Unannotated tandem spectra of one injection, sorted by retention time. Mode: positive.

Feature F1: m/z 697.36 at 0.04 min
pic 197.0249 / 46
pic 222.9207 / 74
pic 305.1688 / 161
pic 323.3082 / 1000
pic 340.0318 / 369
pic 512.3629 / 71
pic 600.4279 / 48
pic 609.9993 / 56
pic 652.8292 / 57
pic 659.6702 / 46
pic 662.3920 / 52
pic 678.5061 / 65
pic 679.4895 / 286
pic 680.3327 / 798

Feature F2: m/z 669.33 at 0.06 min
pic 179.1539 / 32
pic 277.2398 / 103
pic 295.2531 / 923
pic 339.9775 / 255
pic 484.3918 / 31
pic 537.3975 / 37
pic 609.4832 / 36
pic 649.7155 / 37
pic 651.4898 / 306
pic 652.3140 / 1000

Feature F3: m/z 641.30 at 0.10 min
pic 165.0937 / 36
pic 249.2502 / 34
pic 267.2309 / 490
pic 279.7219 / 35
pic 338.8897 / 35
pic 340.0005 / 163
pic 342.1947 / 31
pic 411.2485 / 31
pic 622.0867 / 38
pic 623.1193 / 108
pic 624.2810 / 1000

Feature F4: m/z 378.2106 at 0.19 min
pic 97.1007 / 342
pic 99.1012 / 350
pic 115.1172 / 318
pic 122.9896 / 561
pic 125.1638 / 319
pic 141.0614 / 382
pic 157.0482 / 336
pic 183.1326 / 360
pic 248.2305 / 418
pic 297.1912 / 308
pic 304.2996 / 445
pic 315.1530 / 1000
pic 360.2462 / 902
pic 361.3773 / 755

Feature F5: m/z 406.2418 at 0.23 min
pic 97.0993 / 290
pic 99.0383 / 258
pic 123.0962 / 240
pic 169.0592 / 175
pic 212.9267 / 225
pic 219.2098 / 302
pic 276.2381 / 1000
pic 311.3119 / 177
pic 325.1346 / 174
pic 343.0477 / 643
pic 346.3976 / 185
pic 361.2304 / 675
pic 388.3207 / 584
pic 389.3264 / 594

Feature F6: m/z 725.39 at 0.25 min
pic 166.0833 / 93
pic 206.8022 / 104
pic 251.1019 / 110
pic 333.0988 / 198
pic 339.9396 / 365
pic 351.3223 / 1000
pic 540.4186 / 213
pic 597.2053 / 99
pic 638.6617 / 95
pic 696.6479 / 89
pic 697.7927 / 88
pic 706.0173 / 91
pic 707.1853 / 385
pic 708.3316 / 752

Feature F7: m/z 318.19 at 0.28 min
pic 97.0871 / 143
pic 99.1239 / 173
pic 101.0786 / 156
pic 111.0753 / 148
pic 113.0752 / 240
pic 152.9502 / 120
pic 157.0859 / 386
pic 215.0658 / 148
pic 255.1147 / 320
pic 273.1784 / 301
pic 276.7596 / 130
pic 283.2480 / 138
pic 300.0266 / 210
pic 301.1025 / 1000

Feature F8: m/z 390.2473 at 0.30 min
pic 113.0774 / 382
pic 148.9909 / 1000
pic 167.0360 / 226
pic 233.1471 / 72
pic 260.1333 / 68
pic 261.1594 / 229
pic 279.1053 / 979
pic 307.1282 / 67
pic 319.6755 / 57
pic 346.2469 / 97
pic 347.0168 / 55
pic 355.7412 / 60
pic 372.7307 / 120
pic 374.4060 / 117

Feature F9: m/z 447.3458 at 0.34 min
pic 85.0865 / 363
pic 99.0707 / 303
pic 141.1544 / 871
pic 148.9207 / 118
pic 289.1387 / 1000
pic 307.1888 / 373
pic 347.1989 / 49
pic 384.1124 / 135
pic 387.2840 / 49
pic 402.2848 / 114
pic 403.3476 / 66
pic 429.3385 / 116
pic 430.2280 / 89
pic 431.1662 / 230

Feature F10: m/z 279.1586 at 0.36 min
pic 149.0101 / 261
pic 155.0630 / 36
pic 165.1274 / 33
pic 166.9228 / 36
pic 181.1711 / 47
pic 189.1627 / 41
pic 205.0608 / 1000
pic 219.0796 / 59
pic 233.0343 / 34
pic 236.8416 / 37
pic 238.0760 / 42
pic 251.2210 / 33
pic 261.1441 / 217

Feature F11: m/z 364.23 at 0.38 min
pic 113.0569 / 189
pic 115.0580 / 259
pic 122.9773 / 499
pic 169.0762 / 405
pic 234.2012 / 290
pic 251.1139 / 350
pic 260.1962 / 228
pic 273.2685 / 185
pic 276.2283 / 246
pic 285.3016 / 181
pic 301.0467 / 672
pic 319.1121 / 642
pic 346.2449 / 1000
pic 347.1174 / 583

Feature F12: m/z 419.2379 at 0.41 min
pic 99.0150 / 239
pic 123.1229 / 232
pic 127.1716 / 277
pic 141.0568 / 186
pic 168.9953 / 177
pic 196.8833 / 164
pic 230.2399 / 204
pic 290.2652 / 374
pic 339.2048 / 289
pic 357.1648 / 921
pic 375.2889 / 1000
pic 385.1564 / 215
pic 402.2760 / 469
pic 403.2095 / 605

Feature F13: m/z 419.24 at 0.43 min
pic 127.1122 / 312
pic 195.2132 / 246
pic 274.3326 / 223
pic 275.1929 / 754
pic 293.2468 / 399
pic 321.2352 / 209
pic 345.1993 / 297
pic 356.3103 / 505
pic 359.0119 / 219
pic 373.2718 / 599
pic 374.3783 / 639
pic 391.4743 / 374
pic 401.2336 / 1000
pic 402.3055 / 544

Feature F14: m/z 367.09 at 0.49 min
pic 123.1396 / 44
pic 285.1744 / 36
pic 293.1683 / 54
pic 305.3593 / 33
pic 307.1247 / 109
pic 309.0827 / 1000
pic 311.1896 / 40
pic 321.2139 / 59
pic 323.2125 / 41
pic 339.0901 / 46
pic 340.0866 / 432
pic 349.2609 / 325
pic 350.3837 / 53

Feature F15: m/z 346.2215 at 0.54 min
pic 97.0541 / 178
pic 121.0792 / 168
pic 123.0883 / 271
pic 134.0576 / 119
pic 183.2361 / 174
pic 199.2195 / 140
pic 233.1047 / 161
pic 271.1716 / 128
pic 283.1412 / 241
pic 299.7900 / 120
pic 301.1751 / 1000
pic 311.2400 / 189
pic 328.1799 / 244
pic 329.2400 / 995

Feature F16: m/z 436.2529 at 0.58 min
pic 97.0995 / 101
pic 113.0858 / 94
pic 115.0892 / 103
pic 123.1422 / 111
pic 306.2675 / 203
pic 373.3091 / 164
pic 374.3748 / 93
pic 378.4240 / 96
pic 389.3037 / 84
pic 391.1680 / 1000
pic 400.3039 / 190
pic 401.4316 / 180
pic 418.3715 / 238
pic 419.3071 / 297

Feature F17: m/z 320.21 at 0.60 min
pic 95.0971 / 100
pic 97.0894 / 134
pic 99.1001 / 240
pic 113.0822 / 126
pic 115.1536 / 127
pic 141.1641 / 113
pic 157.0542 / 190
pic 163.0967 / 131
pic 173.0565 / 92
pic 257.2358 / 264
pic 275.1926 / 355
pic 285.1486 / 381
pic 302.2908 / 603
pic 303.1585 / 1000

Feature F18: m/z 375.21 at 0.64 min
pic 263.2686 / 134
pic 270.3094 / 249
pic 302.3036 / 216
pic 311.3217 / 160
pic 315.2662 / 191
pic 317.0603 / 214
pic 319.2310 / 141
pic 329.1430 / 203
pic 330.3135 / 297
pic 339.2633 / 229
pic 348.9971 / 211
pic 357.2833 / 1000
pic 358.2503 / 346
pic 359.0154 / 259

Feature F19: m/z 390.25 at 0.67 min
pic 141.0945 / 190
pic 157.0789 / 145
pic 227.2304 / 223
pic 243.2516 / 130
pic 260.1240 / 381
pic 291.3247 / 128
pic 306.1930 / 449
pic 309.1185 / 344
pic 327.2129 / 949
pic 330.3340 / 170
pic 345.0079 / 909
pic 355.2010 / 220
pic 372.2687 / 479
pic 373.1639 / 1000

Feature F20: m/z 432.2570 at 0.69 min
pic 127.0737 / 323
pic 141.1565 / 290
pic 274.8682 / 376
pic 289.2397 / 227
pic 300.2855 / 184
pic 307.3356 / 193
pic 320.9760 / 358
pic 322.9370 / 235
pic 335.1997 / 203
pic 374.9476 / 187
pic 388.2455 / 381
pic 398.2393 / 282
pic 415.2355 / 500
pic 416.2711 / 1000

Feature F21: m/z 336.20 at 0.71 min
pic 85.1160 / 246
pic 99.0613 / 153
pic 123.1458 / 123
pic 167.0145 / 129
pic 169.1275 / 189
pic 195.2496 / 155
pic 208.2140 / 126
pic 215.1836 / 244
pic 222.2358 / 181
pic 291.2143 / 359
pic 293.9716 / 111
pic 300.0416 / 121
pic 318.2281 / 1000
pic 319.2343 / 800

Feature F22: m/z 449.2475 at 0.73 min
pic 113.0718 / 280
pic 131.0795 / 209
pic 139.1212 / 194
pic 156.9150 / 201
pic 258.9592 / 189
pic 279.0893 / 187
pic 320.1817 / 359
pic 329.1880 / 227
pic 387.1811 / 415
pic 391.9883 / 256
pic 405.1941 / 681
pic 415.1845 / 476
pic 432.2631 / 1000
pic 433.1599 / 731

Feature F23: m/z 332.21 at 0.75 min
pic 111.0844 / 53
pic 123.0515 / 65
pic 127.0820 / 117
pic 129.0269 / 50
pic 139.1238 / 70
pic 167.0571 / 61
pic 169.1630 / 215
pic 171.1794 / 53
pic 255.2705 / 67
pic 269.1941 / 285
pic 287.2496 / 531
pic 297.0936 / 281
pic 313.9633 / 231
pic 315.0991 / 1000

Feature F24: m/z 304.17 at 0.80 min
pic 99.1170 / 83
pic 110.9937 / 126
pic 113.0891 / 67
pic 123.1355 / 73
pic 145.0185 / 60
pic 166.0620 / 78
pic 241.2148 / 224
pic 246.9070 / 73
pic 259.1527 / 346
pic 262.9804 / 89
pic 267.2803 / 80
pic 269.2014 / 175
pic 286.0652 / 198
pic 287.1151 / 1000

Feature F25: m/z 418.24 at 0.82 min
pic 109.0430 / 107
pic 111.0761 / 114
pic 123.1490 / 118
pic 157.0137 / 144
pic 187.1733 / 91
pic 288.2492 / 124
pic 330.3748 / 136
pic 337.2634 / 96
pic 355.2726 / 549
pic 373.1619 / 493
pic 383.2917 / 375
pic 400.0689 / 224
pic 401.2339 / 1000
pic 410.3814 / 90

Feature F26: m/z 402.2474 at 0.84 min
pic 195.0741 / 194
pic 211.2416 / 157
pic 225.0918 / 124
pic 238.9989 / 318
pic 271.0259 / 174
pic 285.1230 / 257
pic 305.0086 / 167
pic 317.7762 / 145
pic 329.2056 / 372
pic 340.1389 / 255
pic 358.3455 / 721
pic 359.1176 / 155
pic 385.1719 / 983
pic 386.2791 / 1000

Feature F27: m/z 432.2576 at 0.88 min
pic 111.0942 / 97
pic 113.0479 / 67
pic 123.1120 / 90
pic 127.1268 / 74
pic 137.0707 / 60
pic 302.2322 / 88
pic 313.2756 / 80
pic 320.9843 / 71
pic 369.2317 / 255
pic 381.4117 / 64
pic 387.2268 / 337
pic 397.3246 / 125
pic 414.2493 / 145
pic 415.2615 / 1000

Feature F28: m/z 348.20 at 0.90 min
pic 127.0472 / 380
pic 137.1547 / 194
pic 155.1397 / 152
pic 181.1888 / 188
pic 235.1593 / 170
pic 254.2383 / 164
pic 267.2365 / 370
pic 285.2386 / 854
pic 288.3015 / 176
pic 288.9865 / 150
pic 303.1116 / 768
pic 313.2168 / 188
pic 330.3696 / 540
pic 331.2523 / 1000

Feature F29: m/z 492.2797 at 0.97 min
pic 137.1382 / 156
pic 255.2366 / 153
pic 272.7063 / 186
pic 274.1752 / 191
pic 395.1629 / 289
pic 403.2990 / 168
pic 405.2740 / 177
pic 433.0305 / 309
pic 448.1898 / 368
pic 449.0495 / 241
pic 457.4672 / 227
pic 474.6655 / 228
pic 475.4593 / 1000
pic 476.4837 / 168

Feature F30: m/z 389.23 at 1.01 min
pic 139.1417 / 95
pic 150.0791 / 93
pic 245.2291 / 194
pic 268.0914 / 111
pic 269.2068 / 127
pic 308.1597 / 184
pic 326.8387 / 121
pic 329.1159 / 191
pic 344.3481 / 272
pic 345.0572 / 160
pic 345.9266 / 100
pic 353.0558 / 129
pic 354.1993 / 108
pic 372.2140 / 1000

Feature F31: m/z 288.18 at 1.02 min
pic 106.0859 / 1000
pic 152.8312 / 62
pic 187.0575 / 48
pic 217.8780 / 62
pic 218.1224 / 61
pic 227.2005 / 393
pic 260.8860 / 52
pic 270.2426 / 67
pic 276.9375 / 55

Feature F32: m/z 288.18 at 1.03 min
pic 106.1098 / 1000
pic 129.0747 / 86
pic 144.1823 / 45
pic 195.2401 / 90
pic 216.0515 / 54
pic 225.2051 / 100
pic 226.0510 / 51
pic 227.2563 / 256
pic 229.1097 / 48
pic 230.1942 / 46
pic 243.1765 / 110
pic 246.9644 / 69
pic 253.3006 / 104
pic 271.2336 / 686

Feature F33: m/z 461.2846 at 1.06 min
pic 113.0946 / 265
pic 141.1790 / 610
pic 303.2076 / 477
pic 307.3480 / 393
pic 329.3374 / 276
pic 398.3299 / 498
pic 401.0416 / 275
pic 403.1866 / 304
pic 416.3754 / 403
pic 425.3173 / 498
pic 431.4353 / 285
pic 443.4501 / 1000
pic 444.3828 / 757
pic 452.3664 / 380

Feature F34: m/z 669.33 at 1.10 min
pic 125.1303 / 62
pic 238.1526 / 62
pic 277.2056 / 188
pic 295.3293 / 701
pic 340.1388 / 149
pic 455.2884 / 89
pic 484.5498 / 84
pic 501.0496 / 74
pic 584.9932 / 60
pic 606.3751 / 61
pic 611.6314 / 96
pic 624.9294 / 79
pic 651.1031 / 186
pic 652.3096 / 1000

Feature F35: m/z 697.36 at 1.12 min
pic 221.2021 / 64
pic 323.2974 / 565
pic 323.9616 / 45
pic 340.1214 / 199
pic 344.2949 / 50
pic 417.3755 / 45
pic 490.8086 / 50
pic 512.5214 / 50
pic 567.6361 / 51
pic 607.3661 / 64
pic 637.4024 / 100
pic 662.0721 / 83
pic 678.8495 / 137
pic 680.1992 / 1000

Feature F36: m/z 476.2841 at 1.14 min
pic 123.0354 / 162
pic 169.0746 / 153
pic 215.2457 / 129
pic 333.0670 / 118
pic 341.1456 / 139
pic 346.2618 / 525
pic 395.2279 / 180
pic 413.3087 / 343
pic 420.2832 / 154
pic 431.1928 / 575
pic 441.1794 / 284
pic 458.3758 / 468
pic 459.2634 / 1000
pic 460.3370 / 124

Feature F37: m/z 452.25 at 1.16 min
pic 113.1485 / 597
pic 141.1137 / 330
pic 157.0155 / 323
pic 171.2058 / 207
pic 293.1207 / 226
pic 306.8383 / 224
pic 393.0778 / 420
pic 395.1383 / 290
pic 407.2593 / 498
pic 416.4313 / 205
pic 417.2283 / 239
pic 434.1793 / 862
pic 435.1520 / 1000
pic 441.0765 / 414

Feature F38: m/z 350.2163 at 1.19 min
pic 99.1219 / 140
pic 101.1130 / 156
pic 122.9714 / 126
pic 165.0851 / 222
pic 179.1926 / 156
pic 220.1910 / 180
pic 236.0367 / 122
pic 246.0709 / 139
pic 269.0649 / 126
pic 287.1953 / 180
pic 288.1620 / 152
pic 290.2945 / 166
pic 332.2628 / 1000
pic 333.2701 / 672

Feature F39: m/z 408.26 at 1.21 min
pic 97.0727 / 284
pic 99.0657 / 342
pic 113.0294 / 192
pic 123.1222 / 303
pic 157.1192 / 199
pic 220.0486 / 180
pic 235.1624 / 210
pic 278.2050 / 255
pic 329.1751 / 278
pic 345.0239 / 343
pic 353.0595 / 191
pic 363.3011 / 253
pic 390.3117 / 1000
pic 391.1713 / 773

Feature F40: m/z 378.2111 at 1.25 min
pic 97.0844 / 456
pic 109.1140 / 214
pic 111.1353 / 330
pic 113.0890 / 338
pic 123.1130 / 271
pic 131.1683 / 235
pic 137.1001 / 352
pic 141.1676 / 286
pic 157.0527 / 314
pic 179.1242 / 168
pic 315.2281 / 413
pic 343.2903 / 247
pic 360.1223 / 484
pic 361.1657 / 1000

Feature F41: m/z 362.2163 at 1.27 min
pic 101.1104 / 77
pic 111.1272 / 171
pic 113.0446 / 176
pic 157.1351 / 111
pic 232.2246 / 179
pic 285.1898 / 94
pic 288.2758 / 75
pic 299.0920 / 213
pic 316.2817 / 78
pic 317.2622 / 362
pic 327.2520 / 82
pic 344.1444 / 168
pic 345.1756 / 1000
pic 347.1687 / 89

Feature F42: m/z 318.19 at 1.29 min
pic 97.1076 / 107
pic 99.0571 / 183
pic 111.1096 / 63
pic 113.1322 / 112
pic 123.1177 / 119
pic 127.1011 / 85
pic 157.0870 / 208
pic 169.1420 / 119
pic 243.3030 / 97
pic 255.1711 / 154
pic 273.2235 / 240
pic 283.1227 / 197
pic 300.1393 / 65
pic 301.2460 / 1000

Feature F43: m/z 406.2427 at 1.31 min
pic 97.1287 / 160
pic 99.1191 / 225
pic 115.1533 / 200
pic 123.1295 / 233
pic 157.1770 / 185
pic 187.2017 / 208
pic 219.1909 / 364
pic 276.1986 / 1000
pic 303.1532 / 183
pic 332.2685 / 233
pic 343.2963 / 303
pic 361.1391 / 396
pic 388.2075 / 649
pic 389.1320 / 865

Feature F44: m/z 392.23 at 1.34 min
pic 97.1103 / 232
pic 101.1246 / 162
pic 113.1448 / 352
pic 149.0210 / 777
pic 150.0162 / 333
pic 262.2692 / 213
pic 279.2404 / 220
pic 280.2368 / 741
pic 329.2256 / 232
pic 331.0660 / 163
pic 347.3589 / 322
pic 357.2625 / 344
pic 374.1447 / 1000
pic 375.0613 / 552

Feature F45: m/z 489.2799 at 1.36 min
pic 211.1879 / 230
pic 293.2155 / 258
pic 337.2237 / 271
pic 344.3680 / 292
pic 359.0689 / 538
pic 426.3505 / 254
pic 427.6652 / 291
pic 429.1784 / 241
pic 430.1501 / 321
pic 433.6636 / 565
pic 444.2894 / 225
pic 471.5007 / 1000
pic 472.3627 / 618
pic 483.8136 / 245

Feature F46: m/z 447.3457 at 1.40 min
pic 99.1257 / 173
pic 141.0889 / 880
pic 149.0747 / 82
pic 167.0326 / 65
pic 288.1715 / 96
pic 289.2209 / 1000
pic 307.2675 / 299
pic 349.0989 / 53
pic 387.2070 / 39
pic 391.1861 / 45
pic 412.2368 / 71
pic 429.3123 / 163
pic 430.3603 / 100
pic 431.1650 / 167

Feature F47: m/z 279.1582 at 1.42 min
pic 148.9922 / 164
pic 167.1506 / 64
pic 204.1600 / 33
pic 205.0645 / 1000
pic 221.2420 / 36
pic 243.1941 / 50
pic 261.1884 / 316
pic 262.1848 / 40

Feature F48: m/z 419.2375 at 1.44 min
pic 97.1104 / 128
pic 101.1198 / 146
pic 109.1364 / 176
pic 113.0909 / 238
pic 157.1179 / 228
pic 169.1420 / 194
pic 290.2542 / 221
pic 339.1856 / 291
pic 357.2650 / 249
pic 360.2385 / 162
pic 375.1764 / 487
pic 385.2579 / 354
pic 402.1593 / 270
pic 403.2855 / 1000

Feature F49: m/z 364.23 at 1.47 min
pic 123.1166 / 197
pic 126.9911 / 201
pic 169.1255 / 412
pic 182.1052 / 162
pic 209.1784 / 168
pic 251.2340 / 327
pic 276.2076 / 174
pic 291.2017 / 157
pic 301.2316 / 700
pic 304.1309 / 260
pic 319.1334 / 234
pic 329.3160 / 322
pic 346.1894 / 990
pic 347.1953 / 1000

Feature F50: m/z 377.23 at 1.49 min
pic 99.1363 / 210
pic 167.2146 / 219
pic 213.2097 / 187
pic 265.2220 / 176
pic 303.2482 / 213
pic 314.2085 / 206
pic 316.9438 / 361
pic 319.1634 / 200
pic 326.3514 / 207
pic 332.1808 / 318
pic 342.1732 / 467
pic 359.1721 / 1000
pic 360.0864 / 990
pic 374.1992 / 159

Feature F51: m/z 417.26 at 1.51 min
pic 223.1579 / 156
pic 228.1530 / 115
pic 232.2837 / 101
pic 255.1708 / 137
pic 319.8698 / 139
pic 343.2226 / 235
pic 354.3344 / 215
pic 356.9338 / 98
pic 361.2369 / 192
pic 372.4516 / 337
pic 382.3423 / 117
pic 399.1502 / 368
pic 400.2190 / 1000
pic 408.4391 / 114

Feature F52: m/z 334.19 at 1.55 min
pic 95.0796 / 193
pic 97.0610 / 235
pic 99.0528 / 381
pic 109.0894 / 293
pic 115.0341 / 180
pic 123.0837 / 174
pic 157.0647 / 273
pic 171.1174 / 340
pic 225.1112 / 171
pic 231.1263 / 249
pic 271.1404 / 381
pic 316.1475 / 881
pic 317.1907 / 1000
pic 319.3053 / 173

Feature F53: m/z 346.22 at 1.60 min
pic 95.0373 / 125
pic 109.0968 / 92
pic 111.1061 / 102
pic 113.1543 / 113
pic 183.1263 / 157
pic 241.2940 / 92
pic 283.2852 / 322
pic 286.9924 / 120
pic 295.2951 / 107
pic 301.1750 / 273
pic 303.1897 / 185
pic 311.1222 / 118
pic 328.3247 / 237
pic 329.2332 / 1000

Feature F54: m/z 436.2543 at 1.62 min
pic 97.1244 / 249
pic 113.0710 / 150
pic 157.1059 / 193
pic 246.2121 / 143
pic 306.3814 / 197
pic 349.2835 / 154
pic 351.0531 / 242
pic 377.2463 / 241
pic 391.2499 / 1000
pic 392.1013 / 165
pic 400.2210 / 203
pic 401.1813 / 189
pic 418.4237 / 727
pic 419.2526 / 535

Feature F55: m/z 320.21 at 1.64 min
pic 115.1266 / 152
pic 139.1037 / 117
pic 159.1568 / 125
pic 218.8884 / 83
pic 238.8430 / 81
pic 241.2073 / 86
pic 246.2119 / 110
pic 257.0639 / 250
pic 261.1161 / 87
pic 275.1196 / 398
pic 279.3103 / 79
pic 285.0836 / 261
pic 302.1252 / 304
pic 303.2624 / 1000

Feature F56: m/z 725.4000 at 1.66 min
pic 167.1560 / 79
pic 333.2512 / 138
pic 339.9700 / 287
pic 349.2357 / 73
pic 351.2533 / 1000
pic 481.0894 / 110
pic 571.3372 / 72
pic 639.4568 / 74
pic 665.0353 / 176
pic 681.3997 / 72
pic 682.5450 / 107
pic 707.4449 / 344
pic 708.2831 / 620
pic 709.4244 / 67

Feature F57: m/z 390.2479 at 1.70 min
pic 113.0633 / 426
pic 149.0750 / 1000
pic 167.0438 / 303
pic 237.1794 / 50
pic 261.1283 / 235
pic 279.2013 / 983
pic 328.2198 / 102
pic 331.3710 / 66
pic 333.0086 / 63
pic 345.2195 / 51
pic 346.2279 / 72
pic 373.2050 / 222
pic 374.2380 / 111
pic 375.1035 / 53

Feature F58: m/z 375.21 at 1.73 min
pic 115.1081 / 135
pic 123.1010 / 118
pic 154.1404 / 146
pic 170.1230 / 109
pic 197.1319 / 102
pic 287.3421 / 95
pic 293.2558 / 118
pic 312.1743 / 188
pic 315.1859 / 224
pic 330.1399 / 317
pic 331.1217 / 191
pic 340.1284 / 192
pic 356.9917 / 391
pic 358.1659 / 1000

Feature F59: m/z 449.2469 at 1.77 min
pic 99.0932 / 278
pic 115.0328 / 186
pic 123.1473 / 199
pic 169.1274 / 206
pic 213.0474 / 156
pic 320.3211 / 165
pic 375.3436 / 168
pic 387.1983 / 397
pic 392.2711 / 141
pic 393.0895 / 169
pic 405.2479 / 130
pic 415.0422 / 405
pic 432.2620 / 652
pic 433.1541 / 1000

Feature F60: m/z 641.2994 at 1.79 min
pic 176.0624 / 82
pic 267.2303 / 524
pic 291.1880 / 90
pic 340.1098 / 249
pic 407.3073 / 103
pic 493.3865 / 78
pic 495.3524 / 86
pic 509.5681 / 83
pic 511.4555 / 127
pic 543.1763 / 78
pic 566.9593 / 103
pic 606.4761 / 110
pic 623.3107 / 375
pic 624.2974 / 1000

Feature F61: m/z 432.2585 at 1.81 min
pic 99.0701 / 228
pic 113.1097 / 278
pic 123.0712 / 238
pic 137.1295 / 368
pic 157.1544 / 186
pic 169.0423 / 210
pic 195.0858 / 306
pic 353.2614 / 303
pic 371.1937 / 249
pic 389.1939 / 743
pic 393.0183 / 164
pic 399.2224 / 580
pic 416.2395 / 456
pic 417.2475 / 1000

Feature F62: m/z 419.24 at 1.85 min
pic 265.3303 / 309
pic 275.2474 / 562
pic 310.2116 / 256
pic 338.2931 / 390
pic 355.2753 / 248
pic 359.0724 / 376
pic 361.2518 / 393
pic 377.9143 / 273
pic 383.4247 / 272
pic 384.1608 / 233
pic 385.0582 / 219
pic 390.9334 / 406
pic 401.1944 / 1000
pic 402.0907 / 687

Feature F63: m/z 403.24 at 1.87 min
pic 135.0416 / 193
pic 269.2662 / 163
pic 305.1450 / 190
pic 325.1630 / 249
pic 329.2923 / 236
pic 345.1081 / 210
pic 357.2471 / 156
pic 358.4088 / 264
pic 359.2836 / 259
pic 367.1508 / 391
pic 385.1064 / 1000
pic 386.1675 / 301
pic 387.4111 / 153
pic 388.0216 / 177

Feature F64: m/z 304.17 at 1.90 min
pic 96.9825 / 101
pic 99.0480 / 60
pic 109.1132 / 63
pic 111.1263 / 86
pic 141.1159 / 102
pic 157.1118 / 76
pic 159.0452 / 86
pic 174.1102 / 64
pic 183.1192 / 204
pic 241.1446 / 301
pic 259.1280 / 172
pic 262.7172 / 68
pic 269.1943 / 158
pic 286.9907 / 1000

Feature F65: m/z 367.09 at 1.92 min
pic 123.0586 / 56
pic 165.1084 / 51
pic 195.1166 / 43
pic 207.0746 / 46
pic 265.2831 / 42
pic 279.1931 / 51
pic 307.1487 / 124
pic 308.9810 / 1000
pic 321.1937 / 81
pic 322.9980 / 38
pic 331.2083 / 84
pic 340.0547 / 337
pic 349.2353 / 446
pic 350.2489 / 120

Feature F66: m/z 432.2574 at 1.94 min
pic 99.1384 / 223
pic 275.1200 / 217
pic 289.2222 / 222
pic 303.2095 / 201
pic 319.0997 / 217
pic 321.0454 / 333
pic 349.0369 / 217
pic 370.3188 / 440
pic 373.3001 / 176
pic 387.1574 / 207
pic 388.1032 / 305
pic 389.0073 / 211
pic 415.2614 / 1000
pic 416.3025 / 830

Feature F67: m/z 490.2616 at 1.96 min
pic 229.0607 / 220
pic 231.1295 / 163
pic 269.1661 / 175
pic 361.3898 / 273
pic 394.1190 / 216
pic 417.1573 / 304
pic 428.0152 / 229
pic 445.4956 / 314
pic 446.5226 / 434
pic 447.2786 / 296
pic 456.3199 / 233
pic 473.0388 / 599
pic 473.6907 / 349
pic 474.3515 / 1000

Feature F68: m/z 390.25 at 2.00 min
pic 123.1640 / 119
pic 157.1176 / 159
pic 229.1883 / 83
pic 260.1668 / 321
pic 285.2696 / 112
pic 299.1825 / 105
pic 313.1926 / 114
pic 327.1559 / 268
pic 330.3204 / 242
pic 337.2740 / 121
pic 345.2205 / 676
pic 354.9649 / 317
pic 372.2581 / 299
pic 373.2455 / 1000

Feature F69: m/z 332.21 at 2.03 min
pic 111.0985 / 72
pic 127.1386 / 52
pic 169.0453 / 69
pic 185.0913 / 59
pic 213.2616 / 65
pic 223.0162 / 63
pic 255.2034 / 107
pic 269.2449 / 272
pic 272.3239 / 62
pic 285.8318 / 62
pic 287.1268 / 389
pic 297.2103 / 180
pic 314.2910 / 265
pic 315.1646 / 1000

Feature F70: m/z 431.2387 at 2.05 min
pic 112.9658 / 72
pic 170.9978 / 129
pic 227.2514 / 74
pic 302.2246 / 98
pic 320.9557 / 130
pic 329.1490 / 76
pic 344.2204 / 75
pic 365.6676 / 62
pic 369.3634 / 142
pic 387.2179 / 346
pic 388.2975 / 69
pic 397.1173 / 205
pic 414.2459 / 158
pic 415.2489 / 1000

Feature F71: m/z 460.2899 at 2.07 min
pic 141.1867 / 478
pic 155.1689 / 538
pic 289.2276 / 379
pic 303.0547 / 796
pic 307.3522 / 204
pic 321.2538 / 193
pic 399.2555 / 295
pic 400.1432 / 237
pic 416.3438 / 692
pic 417.2000 / 363
pic 425.3174 / 283
pic 443.0488 / 875
pic 444.3103 / 1000
pic 445.2538 / 304

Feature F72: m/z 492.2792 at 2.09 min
pic 285.2143 / 122
pic 333.2157 / 87
pic 363.2353 / 258
pic 395.2122 / 93
pic 405.2683 / 161
pic 412.3889 / 291
pic 430.2220 / 193
pic 431.6553 / 102
pic 432.6869 / 130
pic 433.3860 / 341
pic 435.1814 / 152
pic 448.0950 / 402
pic 475.1580 / 1000
pic 476.2809 / 277

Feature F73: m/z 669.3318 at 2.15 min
pic 295.2603 / 794
pic 313.1866 / 90
pic 338.8014 / 61
pic 339.8606 / 230
pic 365.1705 / 76
pic 451.2903 / 73
pic 453.1773 / 58
pic 484.4887 / 73
pic 553.0437 / 121
pic 611.2972 / 156
pic 632.9755 / 63
pic 641.3738 / 58
pic 651.6252 / 528
pic 652.3778 / 1000

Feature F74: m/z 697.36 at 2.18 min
pic 305.3647 / 220
pic 323.3318 / 639
pic 340.0885 / 349
pic 443.0991 / 47
pic 511.1367 / 62
pic 512.4450 / 144
pic 523.4495 / 61
pic 539.3359 / 54
pic 623.2362 / 47
pic 651.1920 / 65
pic 665.0902 / 65
pic 667.9365 / 66
pic 679.2377 / 143
pic 680.3707 / 1000

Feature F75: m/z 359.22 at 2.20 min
pic 177.1031 / 206
pic 237.0525 / 132
pic 249.0357 / 219
pic 251.1996 / 169
pic 255.0860 / 133
pic 261.1411 / 112
pic 289.0197 / 198
pic 301.1621 / 132
pic 303.1705 / 216
pic 314.2066 / 277
pic 314.9280 / 182
pic 333.7895 / 130
pic 341.2982 / 1000
pic 342.2984 / 499

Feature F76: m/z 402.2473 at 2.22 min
pic 99.1344 / 109
pic 113.0196 / 87
pic 123.1527 / 94
pic 211.0440 / 104
pic 271.9853 / 79
pic 284.1316 / 169
pic 325.2372 / 162
pic 339.2407 / 520
pic 342.2738 / 69
pic 357.1921 / 781
pic 360.8853 / 164
pic 365.3431 / 75
pic 367.3111 / 184
pic 385.2663 / 1000

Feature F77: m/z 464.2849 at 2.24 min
pic 99.1193 / 178
pic 123.1134 / 244
pic 139.0825 / 206
pic 327.2877 / 173
pic 334.2573 / 239
pic 359.2359 / 228
pic 385.0981 / 199
pic 390.2379 / 193
pic 401.4058 / 452
pic 408.4332 / 217
pic 419.4210 / 406
pic 429.2130 / 328
pic 446.3638 / 773
pic 447.3170 / 1000

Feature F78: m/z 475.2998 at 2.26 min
pic 125.0944 / 79
pic 169.1574 / 74
pic 191.0568 / 64
pic 219.2015 / 76
pic 301.1324 / 83
pic 346.3628 / 301
pic 371.2726 / 89
pic 383.3567 / 90
pic 395.3503 / 133
pic 413.3523 / 239
pic 431.2432 / 243
pic 441.1828 / 156
pic 458.4412 / 304
pic 459.3007 / 1000

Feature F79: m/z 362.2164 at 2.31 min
pic 94.9712 / 77
pic 101.0906 / 84
pic 113.1295 / 230
pic 115.1365 / 149
pic 157.0995 / 93
pic 221.1016 / 90
pic 259.2061 / 98
pic 299.2759 / 143
pic 302.3276 / 123
pic 314.2705 / 96
pic 317.2201 / 580
pic 327.2839 / 89
pic 332.3315 / 69
pic 345.2025 / 1000

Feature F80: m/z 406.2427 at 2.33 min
pic 97.0997 / 118
pic 99.1250 / 179
pic 101.0622 / 114
pic 113.0430 / 152
pic 139.0401 / 170
pic 141.1520 / 113
pic 276.2538 / 1000
pic 325.0925 / 118
pic 343.2404 / 536
pic 349.2075 / 142
pic 361.2421 / 675
pic 371.2145 / 204
pic 388.4473 / 403
pic 389.2135 / 649

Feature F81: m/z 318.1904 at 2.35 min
pic 99.1059 / 141
pic 106.9991 / 63
pic 109.0893 / 61
pic 113.1367 / 163
pic 123.1107 / 84
pic 157.0439 / 233
pic 169.1037 / 75
pic 215.0168 / 73
pic 243.2169 / 74
pic 255.2280 / 112
pic 273.1536 / 148
pic 283.1577 / 178
pic 300.0188 / 231
pic 301.1428 / 1000

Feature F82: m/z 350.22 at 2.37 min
pic 115.1300 / 170
pic 156.9951 / 126
pic 220.2521 / 404
pic 245.0713 / 171
pic 261.1561 / 128
pic 262.2589 / 307
pic 276.2684 / 366
pic 286.7120 / 222
pic 293.1024 / 151
pic 305.2589 / 261
pic 305.9411 / 129
pic 315.1049 / 124
pic 332.3618 / 1000
pic 333.2794 / 935

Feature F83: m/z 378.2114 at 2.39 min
pic 99.1004 / 72
pic 157.1948 / 86
pic 195.0286 / 99
pic 203.2300 / 118
pic 249.0822 / 83
pic 280.9428 / 87
pic 287.3201 / 249
pic 295.1772 / 78
pic 319.2246 / 94
pic 321.1968 / 78
pic 333.4003 / 73
pic 361.2969 / 1000
pic 362.3195 / 56
pic 370.6978 / 60

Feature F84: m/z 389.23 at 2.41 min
pic 127.1024 / 219
pic 241.2742 / 156
pic 260.9620 / 149
pic 277.1279 / 261
pic 277.9280 / 112
pic 326.2866 / 264
pic 329.3587 / 157
pic 331.3816 / 151
pic 344.2206 / 303
pic 346.1604 / 152
pic 353.3830 / 171
pic 354.2590 / 159
pic 371.3848 / 1000
pic 372.2874 / 657

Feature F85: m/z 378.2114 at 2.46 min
pic 97.0786 / 526
pic 99.0953 / 577
pic 101.1367 / 198
pic 110.9996 / 411
pic 113.0689 / 232
pic 115.1133 / 435
pic 123.1174 / 201
pic 137.1682 / 280
pic 157.1140 / 394
pic 315.2317 / 352
pic 333.2371 / 295
pic 360.3477 / 671
pic 361.2887 / 1000
pic 363.1035 / 197

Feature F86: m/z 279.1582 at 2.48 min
pic 123.1102 / 42
pic 148.9936 / 208
pic 167.0765 / 38
pic 205.0762 / 1000
pic 261.1511 / 242
pic 279.1607 / 83

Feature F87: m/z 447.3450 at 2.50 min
pic 83.0699 / 50
pic 141.0612 / 693
pic 148.9997 / 67
pic 289.1817 / 1000
pic 307.2419 / 224
pic 366.3463 / 31
pic 384.3322 / 36
pic 402.3001 / 71
pic 412.2430 / 34
pic 430.2937 / 56
pic 431.1660 / 73

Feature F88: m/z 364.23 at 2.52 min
pic 97.0528 / 245
pic 99.0503 / 291
pic 101.0731 / 300
pic 115.1108 / 180
pic 123.0795 / 274
pic 157.1594 / 223
pic 169.1591 / 277
pic 247.9867 / 345
pic 251.0446 / 452
pic 276.1053 / 177
pic 304.9912 / 243
pic 319.1003 / 549
pic 346.2475 / 1000
pic 347.1575 / 455

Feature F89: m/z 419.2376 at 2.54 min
pic 280.9748 / 130
pic 301.1673 / 164
pic 307.0435 / 158
pic 323.1762 / 133
pic 333.2010 / 126
pic 358.3814 / 172
pic 361.1895 / 182
pic 362.8854 / 202
pic 375.8118 / 211
pic 376.4176 / 1000
pic 385.4537 / 239
pic 386.2658 / 136
pic 403.1638 / 740
pic 404.2060 / 288

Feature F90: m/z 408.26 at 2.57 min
pic 99.0947 / 117
pic 101.0122 / 118
pic 111.1358 / 162
pic 113.0727 / 188
pic 123.1352 / 180
pic 142.1797 / 131
pic 151.0742 / 118
pic 276.2462 / 121
pic 278.3144 / 274
pic 345.1944 / 267
pic 363.2004 / 469
pic 390.2654 / 1000
pic 391.2239 / 301
pic 399.8631 / 149

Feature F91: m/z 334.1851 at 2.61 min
pic 97.0403 / 394
pic 99.1126 / 264
pic 101.1149 / 221
pic 113.1337 / 667
pic 115.0965 / 280
pic 123.1655 / 306
pic 169.1714 / 700
pic 171.1442 / 280
pic 204.1689 / 239
pic 236.1388 / 192
pic 289.2294 / 342
pic 316.2190 / 924
pic 317.2399 / 1000
pic 325.1667 / 177

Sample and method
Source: Homo sapiens
Acquired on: LTQ Orbitrap Velos
Study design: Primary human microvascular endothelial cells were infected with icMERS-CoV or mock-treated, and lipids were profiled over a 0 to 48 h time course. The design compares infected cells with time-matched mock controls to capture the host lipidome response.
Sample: time: 0 h; method: lipidomics, positive mode, HSS T3 column, LTQ Orbitrap Velos; treatment: icMERS-CoV infection; material: primary human microvascular endothelial cells; extract: MPLEx chloroform phase (lipids)
Title: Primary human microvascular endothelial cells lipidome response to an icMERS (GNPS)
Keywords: omics, lipidomics, MERS-CoV
Repository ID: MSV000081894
